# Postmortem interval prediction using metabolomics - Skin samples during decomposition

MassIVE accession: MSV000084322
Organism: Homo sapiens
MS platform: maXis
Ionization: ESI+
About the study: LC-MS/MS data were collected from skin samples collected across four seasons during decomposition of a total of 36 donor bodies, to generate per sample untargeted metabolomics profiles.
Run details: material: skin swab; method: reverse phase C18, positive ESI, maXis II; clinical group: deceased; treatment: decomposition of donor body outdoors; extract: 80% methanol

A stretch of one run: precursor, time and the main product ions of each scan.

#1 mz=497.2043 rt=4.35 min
149.0484 : 52; 153.0933 : 69; 161.1137 : 51; 163.0718 : 119; 188.1331 : 61; 233.0716 : 87; 235.0924 : 51; 241.1929 : 55; 261.0581 : 73; 261.1104 : 1000
293.1341 : 67; 317.2208 : 72; 337.1099 : 60; 339.1644 : 56; 375.2017 : 52; 377.1195 : 79; 377.1711 : 63; 387.1317 : 54; 437.1585 : 57; 437.1837 : 93
438.2114 : 53; 457.2125 : 51; 458.2149 : 69; 461.3239 : 61; 494.3328 : 83; 495.1839 : 116; 495.3939 : 57; 497.2002 : 403

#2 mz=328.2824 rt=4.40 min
99.0737 : 141; 113.0627 : 188; 115.0758 : 160; 122.0936 : 114; 123.1163 : 133; 135.1124 : 116; 140.1113 : 119; 156.1728 : 416; 158.1189 : 160; 168.0939 : 121
173.0294 : 105; 173.1155 : 126; 175.1053 : 159; 186.1271 : 119; 186.1512 : 662; 189.1092 : 110; 211.1273 : 229; 267.0072 : 114; 275.1377 : 133; 275.1917 : 112
275.2094 : 155; 291.2050 : 167; 293.2118 : 535; 309.1960 : 133; 311.1984 : 117; 311.2263 : 281; 312.2237 : 117; 328.2802 : 1000

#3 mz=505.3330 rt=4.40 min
97.0952 : 36; 99.0677 : 34; 105.0249 : 36; 142.1309 : 55; 154.1277 : 46; 172.1248 : 43; 175.0588 : 34; 228.0780 : 37; 233.0784 : 54; 241.2030 : 39
247.1292 : 43; 259.1722 : 38; 261.1025 : 66; 267.1227 : 39; 267.1664 : 89; 285.0805 : 42; 289.1601 : 38; 304.2387 : 37; 307.1368 : 35; 314.1914 : 36
369.1937 : 42; 486.2662 : 37; 493.0882 : 34; 503.2130 : 39; 503.2412 : 50; 503.2757 : 117; 503.3681 : 53; 505.3330 : 1000

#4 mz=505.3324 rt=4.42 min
105.0213 : 94; 143.1127 : 99; 165.1190 : 90; 190.1488 : 90; 207.1314 : 81; 221.1571 : 123; 227.1430 : 83; 261.1133 : 96; 261.2233 : 79; 267.1562 : 229
317.1523 : 111; 318.2224 : 83; 323.1958 : 91; 334.2498 : 103; 337.0553 : 83; 342.2712 : 117; 347.1410 : 116; 372.8688 : 93; 375.1390 : 89; 385.2317 : 99
386.6956 : 93; 459.2264 : 80; 467.3125 : 110; 472.2072 : 81; 503.2368 : 139; 503.2645 : 219; 503.2934 : 156; 505.3358 : 1000

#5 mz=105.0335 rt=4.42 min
105.0335 : 1000; 105.0711 : 230

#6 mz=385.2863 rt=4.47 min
118.0851 : 816; 125.1002 : 573; 140.0967 : 651; 142.1248 : 573; 155.0853 : 758; 159.0912 : 505; 167.0924 : 515; 179.1454 : 806; 190.8841 : 563; 198.1876 : 612
205.1691 : 554; 211.0918 : 855; 211.1328 : 806; 219.2063 : 651; 230.1396 : 971; 236.2047 : 583; 269.1421 : 651; 270.2001 : 1000; 278.2071 : 583; 281.2184 : 554
285.0293 : 525; 295.2459 : 544; 298.1731 : 525; 305.1267 : 554; 330.2697 : 583; 366.2361 : 641; 383.2167 : 622; 383.2626 : 748

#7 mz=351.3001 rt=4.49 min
105.0301 : 31; 129.0664 : 28; 165.0988 : 46; 193.1374 : 42; 195.0876 : 35; 197.0094 : 33; 212.1064 : 41; 212.1655 : 28; 216.1747 : 29; 219.0787 : 43
221.0833 : 26; 236.2217 : 33; 263.2081 : 121; 264.1958 : 31; 264.2248 : 37; 271.0748 : 28; 276.1809 : 25; 277.2284 : 25; 281.1850 : 25; 281.2181 : 75
306.2506 : 23; 332.2220 : 43; 333.2038 : 47; 338.1936 : 46; 341.1466 : 47; 349.1982 : 46; 349.2865 : 107; 351.3022 : 1000

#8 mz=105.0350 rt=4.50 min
105.0344 : 1000; 105.0687 : 186

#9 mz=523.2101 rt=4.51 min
105.0403 : 504; 135.0831 : 432; 188.1268 : 576; 192.0561 : 432; 195.1575 : 632; 201.1282 : 728; 242.1938 : 528; 262.1010 : 664; 266.1443 : 496; 268.0875 : 528
273.1348 : 456; 280.0999 : 544; 301.2949 : 568; 306.1169 : 544; 337.1224 : 472; 339.1244 : 456; 342.9243 : 576; 343.1762 : 448; 344.1711 : 600; 358.2622 : 552
369.2109 : 480; 438.1964 : 576; 440.1896 : 432; 454.1324 : 432; 463.1967 : 1000; 481.2977 : 480; 521.1688 : 432; 521.3009 : 440

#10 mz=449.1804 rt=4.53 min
105.0707 : 82; 163.0770 : 80; 164.1047 : 172; 214.1318 : 44; 233.0855 : 41; 241.0973 : 43; 245.1095 : 54; 265.1754 : 41; 276.1972 : 94; 289.1331 : 47
295.0888 : 52; 309.1448 : 67; 322.2703 : 48; 327.1694 : 54; 327.2095 : 206; 328.2147 : 100; 333.0914 : 200; 336.2111 : 88; 336.2442 : 52; 387.1547 : 51
413.2167 : 47; 414.2620 : 52; 429.3441 : 43; 430.2641 : 42; 430.2979 : 98; 446.3436 : 57; 447.2701 : 51; 449.1795 : 1000

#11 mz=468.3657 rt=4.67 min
99.0425 : 80; 139.0791 : 104; 142.1569 : 97; 172.1382 : 145; 184.1712 : 94; 186.1519 : 121; 196.1313 : 95; 233.0792 : 117; 245.0802 : 327; 245.1452 : 210
246.0693 : 74; 249.1374 : 89; 259.1827 : 94; 261.1143 : 364; 282.2124 : 74; 338.2245 : 71; 340.2571 : 171; 348.2358 : 83; 349.2544 : 75; 391.2127 : 84
432.2025 : 80; 445.0781 : 73; 445.1747 : 80; 449.2651 : 88; 453.3413 : 80; 466.2095 : 98; 466.3193 : 81; 468.3663 : 1000

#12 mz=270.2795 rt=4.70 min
91.0501 : 90; 96.0892 : 56; 125.1264 : 81; 135.1196 : 65; 143.1399 : 29; 149.0628 : 68; 153.0661 : 99; 156.9524 : 28; 179.1693 : 57; 193.1662 : 76
195.1364 : 93; 197.0143 : 56; 201.0240 : 96; 201.1252 : 54; 235.2351 : 40; 251.1489 : 71; 251.2013 : 98; 252.2058 : 79; 253.2488 : 85; 270.2814 : 1000

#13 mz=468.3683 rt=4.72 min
109.0893 : 25; 111.0759 : 22; 142.1550 : 22; 155.0615 : 27; 158.0855 : 23; 163.1168 : 25; 168.0792 : 24; 172.1351 : 246; 173.1080 : 30; 175.1321 : 22
206.1596 : 31; 223.1718 : 25; 233.0746 : 69; 261.1149 : 75; 267.2049 : 24; 293.2131 : 28; 296.2517 : 25; 297.2578 : 29; 301.0913 : 25; 301.1447 : 28
306.1850 : 26; 326.2290 : 131; 327.2334 : 53; 341.2767 : 27; 466.2039 : 25; 466.2705 : 24; 466.3570 : 124; 468.3695 : 1000

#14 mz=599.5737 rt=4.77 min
97.1038 : 50; 129.0661 : 54; 160.0868 : 47; 185.0261 : 67; 192.0623 : 51; 195.0993 : 53; 233.0580 : 68; 247.2550 : 71; 248.1150 : 53; 257.1346 : 50
261.1164 : 185; 273.2270 : 54; 274.2043 : 52; 285.0720 : 72; 300.1917 : 51; 300.2902 : 1000; 301.2881 : 283; 302.2996 : 109; 342.1309 : 48; 350.2020 : 117
351.2095 : 64; 362.9902 : 49; 365.1339 : 172; 383.1415 : 55; 502.2646 : 48; 503.2956 : 50; 579.3030 : 49; 597.3425 : 70

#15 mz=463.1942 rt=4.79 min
96.0629 : 31; 108.0260 : 38; 131.0880 : 29; 139.1157 : 27; 169.0707 : 42; 170.0905 : 54; 172.1266 : 27; 189.0822 : 28; 202.9854 : 27; 228.1485 : 33
249.0270 : 28; 277.1420 : 26; 278.1690 : 27; 280.2365 : 30; 286.2225 : 31; 290.1270 : 29; 292.1964 : 43; 293.1666 : 25; 334.2127 : 26; 347.1091 : 129
375.2904 : 30; 381.3044 : 31; 409.2460 : 41; 432.2551 : 62; 432.2765 : 54; 461.1932 : 34; 461.3109 : 39; 463.1939 : 1000

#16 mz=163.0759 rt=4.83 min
105.0351 : 1000; 163.0767 : 619

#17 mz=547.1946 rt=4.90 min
145.0412 : 25; 163.1242 : 28; 175.1025 : 39; 233.0785 : 114; 234.0841 : 46; 261.1080 : 47; 303.1368 : 27; 305.1575 : 27; 306.2065 : 37; 307.1869 : 23
334.3474 : 23; 335.1967 : 23; 337.1056 : 1000; 337.2333 : 29; 338.1122 : 157; 339.1233 : 23; 367.1782 : 23; 391.2345 : 25; 408.1999 : 23; 425.2554 : 23
489.2159 : 56; 493.3423 : 33; 503.4243 : 27; 528.3300 : 24; 544.4106 : 37; 545.2295 : 24; 545.2594 : 28; 545.3253 : 38

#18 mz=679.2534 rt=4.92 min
195.1063 : 25; 337.0387 : 25; 337.1056 : 525; 338.1081 : 79; 351.2130 : 31; 365.1351 : 1000; 366.1417 : 144; 367.1229 : 29; 367.1423 : 33; 367.2184 : 43
369.1826 : 23; 385.1821 : 38; 676.4498 : 33

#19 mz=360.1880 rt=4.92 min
105.0301 : 261; 113.0747 : 92; 155.1136 : 142; 163.0082 : 91; 163.0440 : 142; 163.0773 : 1000; 163.1535 : 91; 164.0831 : 204; 165.0525 : 131; 197.1194 : 174
207.0978 : 92; 218.1208 : 92; 244.2203 : 146; 249.1594 : 137; 255.1232 : 115; 264.1964 : 140; 270.1391 : 87; 277.2232 : 130; 279.2363 : 92; 283.2519 : 87
296.2203 : 94; 297.1886 : 121; 297.2450 : 385; 307.1857 : 153; 318.1499 : 96; 321.2228 : 119; 341.1354 : 110; 342.1537 : 126

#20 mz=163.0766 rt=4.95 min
76.4102 : 43; 93.0750 : 123; 105.0323 : 311; 131.7236 : 20; 163.0780 : 1000

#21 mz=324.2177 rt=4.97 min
76.9273 : 72; 97.0948 : 139; 109.0863 : 98; 112.0377 : 133; 180.1397 : 1000; 180.1745 : 100; 181.0450 : 82; 181.1413 : 133; 192.1013 : 82; 192.1349 : 94
193.0978 : 63; 209.1090 : 88; 223.1282 : 37; 226.1664 : 100; 243.1686 : 112; 247.1642 : 53; 249.0795 : 108; 249.1472 : 70; 259.1284 : 53; 264.2416 : 96
278.2142 : 282; 279.2165 : 84; 283.2289 : 96; 288.1976 : 98; 305.2598 : 70; 306.1984 : 368; 315.1468 : 98

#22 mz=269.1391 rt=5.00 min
105.0730 : 206; 172.1471 : 336; 179.1459 : 448; 205.1281 : 278; 211.0975 : 309; 213.0849 : 202; 217.0418 : 85; 233.1493 : 278; 239.1599 : 309; 245.0608 : 126
247.1901 : 256; 250.1338 : 175; 251.1554 : 179; 267.1330 : 103; 267.1788 : 314; 269.1393 : 1000

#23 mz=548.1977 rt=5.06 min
77.9085 : 30; 97.0636 : 29; 97.1028 : 29; 151.0650 : 30; 199.1274 : 26; 209.1888 : 29; 214.1184 : 29; 233.0752 : 54; 245.1430 : 49; 255.1205 : 26
293.1739 : 30; 300.1771 : 29; 304.2131 : 28; 337.1017 : 1000; 338.0606 : 49; 338.1005 : 182; 361.2270 : 28; 365.1458 : 34; 366.1428 : 32; 387.2314 : 25
417.3255 : 26; 435.1165 : 26; 488.2935 : 26; 529.3356 : 29; 530.4515 : 27; 545.3560 : 35; 546.2979 : 35; 546.3465 : 39

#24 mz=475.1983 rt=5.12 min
117.0940 : 264; 147.0385 : 189; 149.0199 : 358; 150.0397 : 212; 153.1362 : 186; 163.0737 : 1000; 164.0810 : 198; 164.1085 : 192; 196.1145 : 166; 212.1293 : 175
237.0662 : 189; 243.0998 : 181; 277.1843 : 201; 281.1019 : 172; 284.2229 : 181; 294.2189 : 192; 309.0796 : 206; 355.1644 : 467; 415.1625 : 224; 415.1880 : 192
415.3037 : 183; 441.2451 : 192; 460.3154 : 229; 472.2983 : 181; 473.2649 : 310; 473.3072 : 298; 473.3396 : 493; 475.1973 : 272

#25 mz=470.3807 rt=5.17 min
97.0986 : 156; 109.0875 : 166; 113.0610 : 146; 140.1177 : 135; 159.0535 : 177; 163.0712 : 135; 167.1195 : 141; 168.0806 : 141; 170.0891 : 258; 170.1166 : 609
188.1274 : 727; 201.0864 : 138; 212.0591 : 153; 213.1250 : 138; 233.0521 : 133; 233.0817 : 442; 256.1927 : 169; 261.1096 : 297; 262.1197 : 361; 285.0995 : 130
312.2244 : 164; 316.2827 : 146; 343.1399 : 189; 434.2277 : 177; 451.3026 : 169; 468.2085 : 325; 468.3615 : 133; 470.3820 : 1000

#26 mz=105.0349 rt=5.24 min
105.0086 : 170; 105.0366 : 1000; 105.0620 : 195; 105.4793 : 40

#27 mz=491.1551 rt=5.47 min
105.0339 : 466; 149.0294 : 105; 149.0602 : 343; 150.0603 : 175; 160.9905 : 509; 178.9954 : 121; 193.1321 : 474; 211.1430 : 605; 215.0192 : 96; 249.0305 : 98
255.1323 : 91; 262.1649 : 91; 267.0542 : 162; 285.0706 : 139; 334.0490 : 107; 334.0976 : 1000; 335.1050 : 146; 335.1672 : 116; 345.0495 : 194; 355.2271 : 164
369.1814 : 96; 371.0072 : 125; 371.0793 : 405; 389.0798 : 215; 475.1071 : 537; 476.0632 : 90; 476.1158 : 355; 489.3494 : 125

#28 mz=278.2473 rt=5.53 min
93.0686 : 217; 107.0826 : 217; 109.1042 : 461; 123.0814 : 236; 123.1067 : 189; 123.1280 : 303; 127.1155 : 480; 136.1136 : 197; 137.1015 : 228; 142.1240 : 287
164.1594 : 244; 174.1309 : 240; 179.1770 : 409; 182.1577 : 197; 184.1788 : 213; 191.0738 : 193; 215.0148 : 268; 221.1916 : 201; 233.1334 : 205; 243.2055 : 370
244.1817 : 244; 261.1980 : 343; 261.2310 : 280; 262.2237 : 339; 263.2115 : 343; 263.2406 : 563; 267.0508 : 256; 278.2435 : 1000

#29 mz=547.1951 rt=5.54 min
97.1079 : 28; 99.0832 : 24; 105.0352 : 34; 107.0527 : 22; 142.1537 : 21; 149.0595 : 31; 151.1114 : 25; 195.0770 : 21; 198.1866 : 21; 213.2241 : 20
226.0920 : 22; 233.0773 : 155; 234.0867 : 45; 248.2428 : 23; 258.0549 : 22; 277.2128 : 29; 295.2124 : 25; 337.1039 : 1000; 338.1076 : 339; 339.0985 : 31
339.1250 : 29; 341.2185 : 27; 411.2457 : 27; 433.3051 : 22; 545.1958 : 41; 545.2673 : 68; 545.3111 : 137; 545.3596 : 81

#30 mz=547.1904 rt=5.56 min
185.0945 : 22; 212.1536 : 24; 217.0800 : 23; 232.1349 : 24; 233.0785 : 171; 234.0775 : 30; 252.2246 : 24; 299.1444 : 21; 326.2003 : 25; 327.0441 : 20
337.0182 : 21; 337.1044 : 1000; 337.2237 : 28; 338.1063 : 145; 339.1037 : 33; 371.2404 : 20; 381.1033 : 33; 442.2983 : 24; 545.1193 : 25; 545.1603 : 21
545.1926 : 31; 545.2748 : 60; 545.3128 : 148

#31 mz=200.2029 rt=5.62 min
85.0463 : 33; 87.0375 : 90; 125.0989 : 91; 164.0249 : 60; 181.1191 : 73; 181.1447 : 137; 200.2014 : 1000

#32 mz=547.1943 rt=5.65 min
92.0615 : 26; 95.0886 : 20; 149.0604 : 33; 169.1033 : 21; 188.1158 : 23; 231.0498 : 24; 233.0791 : 177; 234.0869 : 66; 253.1207 : 24; 253.2010 : 20
297.1998 : 27; 333.2021 : 23; 337.0047 : 26; 337.1046 : 1000; 337.2122 : 36; 337.2462 : 48; 338.1084 : 126; 391.3135 : 21; 430.2570 : 22; 545.1864 : 146
545.3648 : 109

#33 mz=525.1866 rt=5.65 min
95.0501 : 563; 163.0089 : 456; 186.1534 : 361; 188.1156 : 462; 189.1620 : 449; 191.0741 : 475; 195.0988 : 551; 195.1424 : 443; 238.1176 : 494; 246.0531 : 367
259.0724 : 361; 261.1114 : 608; 268.0589 : 354; 276.1508 : 367; 277.2160 : 602; 278.1462 : 380; 290.1932 : 494; 292.2519 : 418; 305.0827 : 741; 305.1033 : 1000
313.0966 : 488; 324.3094 : 405; 327.1466 : 367; 361.2289 : 380; 409.1167 : 646; 522.4091 : 374; 522.4492 : 475; 523.2927 : 392

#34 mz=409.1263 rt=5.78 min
109.0964 : 185; 121.0908 : 221; 151.1123 : 181; 155.0441 : 191; 166.1390 : 228; 167.0867 : 215; 170.0052 : 178; 178.1291 : 191; 181.1242 : 171; 194.0459 : 272
195.1494 : 198; 220.1649 : 178; 223.2031 : 215; 237.1682 : 225; 239.2369 : 221; 244.1067 : 161; 245.1392 : 201; 272.1923 : 185; 273.1039 : 191; 277.1805 : 205
287.0909 : 225; 295.2444 : 295; 321.2874 : 738; 374.2758 : 188; 387.1388 : 168; 391.0112 : 164; 407.1451 : 269; 409.1317 : 1000

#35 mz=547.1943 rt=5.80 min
89.0607 : 26; 155.0990 : 28; 166.1422 : 22; 233.0807 : 298; 234.0803 : 37; 255.2418 : 65; 266.2134 : 30; 282.1700 : 24; 290.2132 : 22; 335.2245 : 26
335.2756 : 24; 336.2259 : 22; 337.0164 : 40; 337.1067 : 1000; 337.2338 : 32; 338.0594 : 27; 338.1071 : 293; 339.0945 : 32; 339.1219 : 34; 353.1679 : 22
476.2148 : 24; 527.2916 : 26; 529.3078 : 23; 544.4163 : 24; 545.1704 : 30; 545.2977 : 65; 545.3496 : 48; 545.4142 : 30

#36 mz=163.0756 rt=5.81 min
105.0074 : 150; 105.0339 : 496; 107.0865 : 156; 163.0732 : 1000

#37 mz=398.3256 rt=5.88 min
85.0219 : 780; 85.0310 : 731; 86.0264 : 634; 105.0349 : 744; 135.1000 : 512; 191.1466 : 549; 196.9601 : 756; 210.1639 : 793; 211.1095 : 537; 213.0044 : 646
216.1245 : 670; 226.0249 : 610; 240.1377 : 573; 242.1610 : 670; 252.1792 : 659; 255.1634 : 634; 286.1779 : 463; 322.3052 : 1000; 323.2683 : 646; 367.0856 : 561
378.2953 : 549; 379.3371 : 573; 380.2626 : 878; 381.2579 : 561; 382.3126 : 488; 383.2669 : 585; 383.3148 : 488; 396.3209 : 915

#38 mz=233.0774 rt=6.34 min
93.0709 : 61; 107.0909 : 93; 146.0821 : 22; 233.0762 : 1000

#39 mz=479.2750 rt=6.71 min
89.0615 : 39; 133.0887 : 41; 137.0013 : 224; 173.0000 : 62; 175.0174 : 43; 177.1099 : 51; 191.0123 : 153; 193.0639 : 137; 200.9925 : 103; 219.0052 : 1000
219.9658 : 31; 220.0067 : 140; 237.0108 : 130; 249.1170 : 62; 275.0724 : 207; 276.0535 : 30; 293.0779 : 135; 294.0695 : 44; 349.0752 : 32; 349.1389 : 320
405.2038 : 295; 406.2078 : 73; 423.1559 : 30; 423.2095 : 149; 424.2224 : 32; 465.3817 : 155; 477.3416 : 33; 479.2740 : 821

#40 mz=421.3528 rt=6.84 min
89.0542 : 132; 107.0870 : 55; 127.0755 : 54; 133.0877 : 310; 142.0520 : 53; 151.0963 : 72; 162.9337 : 66; 162.9784 : 75; 177.1168 : 73; 180.9372 : 49
180.9916 : 682; 183.2127 : 63; 184.1852 : 51; 214.1251 : 64; 237.0348 : 92; 239.0472 : 70; 239.1498 : 1000; 240.1545 : 98; 255.0703 : 51; 283.1758 : 58
285.1598 : 56; 293.1172 : 109; 311.1003 : 70; 367.1562 : 105; 367.1926 : 167; 419.2628 : 66; 419.3638 : 51; 421.3473 : 528

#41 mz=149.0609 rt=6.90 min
105.0412 : 117; 149.0605 : 1000

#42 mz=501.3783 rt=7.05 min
84.0867 : 29; 121.0994 : 34; 175.1225 : 24; 183.0967 : 21; 186.1467 : 24; 188.1031 : 34; 189.1003 : 33; 200.1003 : 27; 212.1519 : 24; 233.0817 : 39
261.0977 : 32; 268.1986 : 39; 273.1643 : 24; 293.2119 : 59; 301.2458 : 22; 305.2093 : 30; 308.2596 : 29; 312.0423 : 24; 319.2250 : 29; 325.2785 : 37
331.2083 : 26; 343.1942 : 25; 369.1577 : 25; 414.3277 : 33; 498.2048 : 32; 499.3719 : 67; 499.4073 : 52; 501.3756 : 1000

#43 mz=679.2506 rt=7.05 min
337.1069 : 532; 338.1116 : 87; 365.1382 : 1000; 366.1369 : 153; 366.1833 : 23; 367.1355 : 32; 677.4869 : 369

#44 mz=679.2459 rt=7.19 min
195.1077 : 20; 337.0358 : 27; 337.1027 : 442; 338.1076 : 101; 339.1169 : 31; 365.1361 : 1000; 366.0782 : 27; 366.1365 : 198; 367.1435 : 32; 377.7319 : 20
677.2050 : 36; 677.4139 : 38; 677.4720 : 144

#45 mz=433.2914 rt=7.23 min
98.0651 : 31; 117.0536 : 22; 133.0900 : 22; 135.1120 : 22; 152.1118 : 25; 162.1301 : 26; 163.1058 : 21; 177.1714 : 25; 189.1675 : 34; 239.1092 : 22
239.1461 : 22; 263.2434 : 21; 277.2232 : 54; 283.2081 : 21; 285.2209 : 29; 291.1844 : 22; 317.2130 : 117; 318.2141 : 28; 350.2424 : 29; 365.1265 : 21
412.3672 : 26; 414.3863 : 40; 415.3065 : 26; 418.3056 : 23; 431.1686 : 23; 431.3270 : 34; 431.3974 : 37; 433.2866 : 1000

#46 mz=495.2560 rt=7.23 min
94.0716 : 134; 101.0487 : 140; 110.1026 : 108; 139.1050 : 155; 186.1395 : 96; 195.0928 : 101; 195.1364 : 94; 213.1102 : 152; 233.1474 : 98; 237.2229 : 103
262.1443 : 192; 282.2908 : 161; 312.1936 : 120; 328.2314 : 117; 349.1053 : 92; 349.3308 : 129; 359.2973 : 108; 383.1395 : 141; 384.0435 : 127; 439.1924 : 182
479.3831 : 178; 492.3473 : 99; 493.2106 : 176; 493.2399 : 201; 493.2789 : 188; 493.3312 : 908; 493.3966 : 138; 495.2550 : 1000

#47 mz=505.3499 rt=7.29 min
87.0452 : 78; 101.0565 : 110; 142.1448 : 97; 145.0859 : 61; 179.0808 : 58; 183.1372 : 81; 189.0800 : 56; 195.1039 : 56; 211.1300 : 58; 211.1932 : 63
228.2036 : 85; 233.1684 : 61; 240.2291 : 85; 247.1311 : 57; 251.2542 : 103; 263.2523 : 69; 271.0795 : 65; 277.2183 : 62; 389.0023 : 71; 415.2667 : 60
434.3423 : 93; 490.3798 : 70; 502.3838 : 57; 503.3531 : 92; 503.4037 : 73; 503.4462 : 77; 503.4782 : 83; 505.3531 : 1000

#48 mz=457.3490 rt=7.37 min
97.0984 : 71; 101.0247 : 43; 109.0570 : 55; 123.1187 : 63; 176.0964 : 56; 189.1206 : 75; 191.1833 : 63; 203.1779 : 65; 219.1008 : 45; 220.1145 : 57
223.1352 : 48; 233.1531 : 67; 239.2401 : 61; 243.1288 : 64; 258.1591 : 54; 261.1090 : 50; 264.2126 : 58; 271.1961 : 60; 291.2027 : 46; 299.2189 : 44
306.2029 : 43; 395.3271 : 64; 419.3874 : 69; 440.3299 : 57; 441.3305 : 64; 455.3248 : 61; 455.3585 : 94; 457.3517 : 1000

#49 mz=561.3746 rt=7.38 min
95.0803 : 197; 117.0902 : 219; 151.1047 : 205; 163.1514 : 195; 167.1458 : 276; 175.1012 : 266; 207.1058 : 326; 207.1375 : 441; 249.1465 : 562; 250.1538 : 195
261.1072 : 193; 263.2362 : 328; 267.1521 : 821; 279.2251 : 191; 298.1380 : 240; 307.2589 : 209; 335.2201 : 397; 403.3210 : 211; 501.3800 : 211; 525.4611 : 231
526.4052 : 183; 543.4133 : 330; 543.4763 : 441; 544.4528 : 248; 558.3558 : 256; 558.4307 : 221; 559.3563 : 1000; 559.4250 : 362

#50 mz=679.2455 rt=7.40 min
157.1201 : 24; 176.0777 : 24; 176.1023 : 24; 195.1117 : 21; 233.0605 : 21; 236.1631 : 23; 243.1033 : 27; 279.2236 : 21; 316.1331 : 21; 319.2227 : 27
337.1055 : 461; 338.0581 : 30; 338.1080 : 132; 339.1131 : 28; 340.3450 : 20; 350.3036 : 23; 365.0553 : 40; 365.1345 : 1000; 366.1429 : 178; 367.1253 : 29
367.1462 : 34; 369.1976 : 21; 507.4127 : 22; 676.5195 : 44; 677.2204 : 53; 677.4462 : 43

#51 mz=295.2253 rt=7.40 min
95.0484 : 213; 95.0777 : 249; 111.1105 : 177; 113.0920 : 207; 113.1383 : 174; 122.1094 : 156; 123.1089 : 126; 163.1051 : 249; 164.1569 : 141; 169.1576 : 147
179.1487 : 147; 181.1360 : 126; 183.1256 : 162; 185.1343 : 174; 189.1337 : 159; 190.1138 : 210; 195.1420 : 180; 219.2264 : 263; 221.2153 : 144; 231.1978 : 225
237.2229 : 162; 243.2126 : 147; 255.2372 : 141; 277.2200 : 1000; 278.1972 : 162; 293.2046 : 323; 293.2398 : 183; 295.2227 : 566
